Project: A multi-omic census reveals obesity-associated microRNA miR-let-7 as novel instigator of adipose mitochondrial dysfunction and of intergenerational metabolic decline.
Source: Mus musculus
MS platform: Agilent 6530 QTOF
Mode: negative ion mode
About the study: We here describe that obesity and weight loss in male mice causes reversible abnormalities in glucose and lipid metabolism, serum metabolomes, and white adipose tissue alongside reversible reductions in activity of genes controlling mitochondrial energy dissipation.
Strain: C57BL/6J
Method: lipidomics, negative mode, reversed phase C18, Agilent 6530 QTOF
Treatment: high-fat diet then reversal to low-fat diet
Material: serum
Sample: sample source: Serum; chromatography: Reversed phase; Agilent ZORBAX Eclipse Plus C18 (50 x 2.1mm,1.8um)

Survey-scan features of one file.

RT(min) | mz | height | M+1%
12.69 | 155.029 | 1.4e3 | -
12.70 | 447.026 | 3.1e3 | -
12.70 | 529.010 | 2.0e3 | -
12.70 | 745.030 | 1.7e3 | -
12.70 | 202.031 | 1.4e3 | -
12.70 | 270.089 | 1.3e3 | -
12.70 | 717.034 | 2.0e3 | -
12.70 | 739.013 | 1.1e3 | -
12.71 | 400.145 | 1.6e3 | -
12.71 | 299.143 | 1.5e3 | -
12.71 | 373.200 | 1.3e3 | -
12.71 | 422.991 | 1.3e3 | -
12.72 | 793.010 | 1.4e3 | -
12.74 | 248.961 | 2.5e3 | -
12.74 | 376.097 | 1.4e3 | -
12.75 | 865.029 | 1.4e3 | -
12.75 | 195.082 | 1.4e3 | -
12.75 | 633.230 | 1.6e3 | -
12.76 | 321.000 | 3.5e3 | -
12.76 | 1079.983 | 1.7e3 | -
12.76 | 382.129 | 1.3e3 | -
12.77 | 142.115 | 1.5e3 | -
12.77 | 151.000 | 1.2e3 | -
12.78 | 440.996 | 2.1e3 | -
12.78 | 253.031 | 2.0e3 | -
12.78 | 209.003 | 1.7e3 | -
12.78 | 401.126 | 1.3e3 | -
12.78 | 359.186 | 1.2e3 | -
12.78 | 463.185 | 1.2e3 | -
12.79 | 449.010 | 1.3e3 | -
12.79 | 568.997 | 1.2e3 | -
12.79 | 337.232 | 1.2e3 | -
12.80 | 642.994 | 1.8e3 | -
12.80 | 139.007 | 1.4e3 | -
12.81 | 777.021 | 1.1e3 | -
12.82 | 239.000 | 1.4e3 | -
12.83 | 814.992 | 1.3e3 | -
12.83 | 212.099 | 1.3e3 | -
12.83 | 410.313 | 1.3e3 | -
12.83 | 181.066 | 1.2e3 | -
12.83 | 978.995 | 1.2e3 | -
12.84 | 421.158 | 1.4e3 | -
12.84 | 547.018 | 1.2e3 | -
12.85 | 155.000 | 2.7e3 | -
12.85 | 447.030 | 2.6e3 | -
12.85 | 203.030 | 1.8e3 | -
12.85 | 311.164 | 1.6e3 | -
12.85 | 609.997 | 1.4e3 | -
12.85 | 367.027 | 1.2e3 | -
12.85 | 170.008 | 1.1e3 | -
12.85 | 732.992 | 1.7e3 | -
12.85 | 301.007 | 1.5e3 | -
12.85 | 150.996 | 1.1e3 | -
12.86 | 446.978 | 2.8e3 | -
12.86 | 551.216 | 2.1e3 | -
12.86 | 531.014 | 1.3e3 | -
12.86 | 179.060 | 1.2e3 | -
12.87 | 113.070 | 3.0e3 | -
12.87 | 1080.982 | 1.1e3 | -
12.88 | 352.213 | 1.3e3 | -
12.89 | 1094.982 | 1.3e3 | -
12.89 | 404.990 | 1.1e3 | -
12.90 | 487.309 | 1.4e3 | -
12.90 | 138.020 | 1.2e3 | -
12.91 | 422.129 | 2.1e3 | -
12.92 | 449.016 | 1.6e3 | -
12.92 | 775.009 | 1.4e3 | -
12.92 | 374.997 | 1.3e3 | -
12.92 | 421.156 | 1.3e3 | -
12.92 | 381.162 | 1.2e3 | -
12.93 | 225.022 | 2.2e3 | -
12.93 | 307.998 | 2.1e3 | -
12.93 | 605.001 | 2.0e3 | -
12.93 | 445.990 | 1.1e3 | -
12.95 | 154.999 | 2.8e3 | -
12.95 | 155.027 | 1.8e3 | -
12.95 | 221.002 | 1.2e3 | -
12.95 | 195.082 | 1.2e3 | -
12.95 | 241.096 | 1.2e3 | -
12.95 | 977.011 | 1.1e3 | -
12.95 | 142.114 | 1.4e3 | -
12.96 | 220.999 | 1.3e3 | -
12.97 | 217.122 | 1.7e3 | -
12.98 | 527.992 | 1.2e3 | -
12.98 | 594.980 | 1.1e3 | -
12.99 | 170.005 | 1.2e3 | -
12.99 | 930.985 | 1.4e3 | -
12.99 | 139.006 | 1.4e3 | -
12.99 | 309.172 | 1.3e3 | -
12.99 | 270.086 | 1.3e3 | -
12.99 | 732.999 | 1.3e3 | -
12.99 | 299.143 | 1.3e3 | -
13.00 | 447.021 | 3.1e3 | -
13.00 | 531.003 | 1.4e3 | -
13.01 | 777.010 | 1.4e3 | -
13.01 | 415.304 | 1.2e3 | -
13.01 | 422.992 | 1.1e3 | -
13.01 | 155.080 | 1.1e3 | -
13.01 | 367.020 | 1.1e3 | -
13.02 | 261.134 | 1.2e3 | -
13.02 | 423.129 | 1.1e3 | -
13.03 | 197.963 | 1.3e3 | -
13.03 | 202.031 | 1.2e3 | -
13.03 | 1101.002 | 1.1e3 | -
13.04 | 382.133 | 1.4e3 | -
13.04 | 793.009 | 1.1e3 | -
13.04 | 102.933 | 1.2e3 | -
13.06 | 635.034 | 2.6e3 | -
13.06 | 529.008 | 2.1e3 | -
13.06 | 146.969 | 1.6e3 | -
13.06 | 799.030 | 1.4e3 | -
13.06 | 776.618 | 1.2e3 | -
13.06 | 483.133 | 1.2e3 | -
13.07 | 253.033 | 2.1e3 | -
13.07 | 203.032 | 1.7e3 | -
13.07 | 353.206 | 1.5e3 | -
13.07 | 384.174 | 1.4e3 | -
13.07 | 465.017 | 1.3e3 | -
13.07 | 609.994 | 1.1e3 | -
13.08 | 1012.989 | 1.3e3 | -
13.09 | 551.217 | 2.0e3 | -
13.09 | 241.095 | 1.5e3 | -
13.09 | 423.121 | 1.5e3 | -
13.09 | 896.993 | 1.4e3 | -
13.09 | 170.008 | 1.3e3 | -
13.09 | 221.002 | 1.3e3 | -
13.09 | 422.989 | 1.1e3 | -
13.09 | 303.000 | 1.3e3 | -
13.09 | 309.175 | 1.3e3 | -
13.10 | 874.028 | 1.6e3 | -
13.10 | 531.008 | 1.4e3 | -
13.10 | 520.906 | 1.3e3 | -
13.10 | 274.962 | 1.1e3 | -
13.11 | 352.212 | 1.8e3 | -
13.11 | 373.200 | 1.4e3 | -
13.11 | 374.997 | 1.4e3 | -
13.11 | 219.006 | 1.3e3 | -
13.11 | 227.199 | 1.3e3 | -
13.12 | 365.026 | 2.8e3 | -
13.12 | 240.097 | 2.6e3 | -
13.12 | 301.005 | 1.3e3 | -
13.13 | 482.148 | 1.2e3 | -
13.14 | 327.110 | 1.3e3 | -
13.14 | 1648.989 | 1.1e3 | -
13.14 | 693.005 | 2.1e3 | -
13.14 | 134.046 | 1.4e3 | -
13.14 | 353.207 | 1.3e3 | -
13.15 | 100.999 | 2.3e3 | -
13.15 | 341.108 | 1.8e3 | -
13.15 | 195.082 | 1.2e3 | -
13.15 | 888.997 | 1.1e3 | -
13.15 | 422.994 | 1.1e3 | -
13.16 | 174.001 | 1.3e3 | -
13.16 | 793.019 | 1.2e3 | -
13.17 | 636.012 | 2.0e3 | -
13.17 | 238.998 | 1.4e3 | -
13.17 | 531.018 | 1.3e3 | -
13.17 | 219.007 | 1.2e3 | -
13.17 | 337.226 | 1.1e3 | -
13.18 | 469.205 | 2.9e3 | -
13.18 | 568.995 | 1.3e3 | -
13.18 | 792.860 | 1.3e3 | -
13.19 | 225.026 | 2.0e3 | -
13.19 | 155.026 | 1.7e3 | -
13.19 | 283.031 | 3.0e3 | -
13.19 | 271.085 | 1.8e3 | -
13.19 | 209.004 | 1.7e3 | -
13.19 | 939.007 | 1.2e3 | -
13.20 | 375.181 | 1.6e3 | -
13.20 | 212.095 | 1.2e3 | -
13.21 | 179.058 | 1.6e3 | -
13.21 | 309.173 | 1.4e3 | -
13.21 | 465.015 | 1.4e3 | -
13.21 | 400.145 | 1.4e3 | -
13.21 | 1059.010 | 1.2e3 | -
13.21 | 1012.978 | 1.1e3 | -
13.21 | 363.249 | 1.1e3 | -
13.22 | 154.999 | 2.6e3 | -
13.22 | 203.030 | 2.0e3 | -
13.22 | 311.167 | 1.8e3 | -
13.22 | 226.981 | 1.2e3 | -
13.22 | 170.008 | 1.1e3 | -
13.23 | 101.018 | 1.9e3 | -
13.23 | 139.009 | 1.3e3 | -
13.24 | 277.182 | 2.9e3 | -
13.24 | 486.987 | 1.3e3 | -
13.24 | 560.991 | 1.2e3 | -
13.25 | 449.017 | 1.5e3 | -
13.25 | 718.024 | 1.4e3 | -
13.25 | 527.992 | 1.4e3 | -
13.26 | 142.115 | 1.3e3 | -
13.26 | 394.976 | 1.3e3 | -
13.26 | 422.984 | 1.1e3 | -
13.26 | 1044.040 | 1.1e3 | -
13.27 | 529.007 | 2.2e3 | -
13.27 | 799.034 | 1.5e3 | -
13.27 | 301.008 | 1.3e3 | -
13.27 | 169.061 | 1.2e3 | -
13.28 | 611.008 | 2.3e3 | -
13.28 | 225.995 | 2.1e3 | -
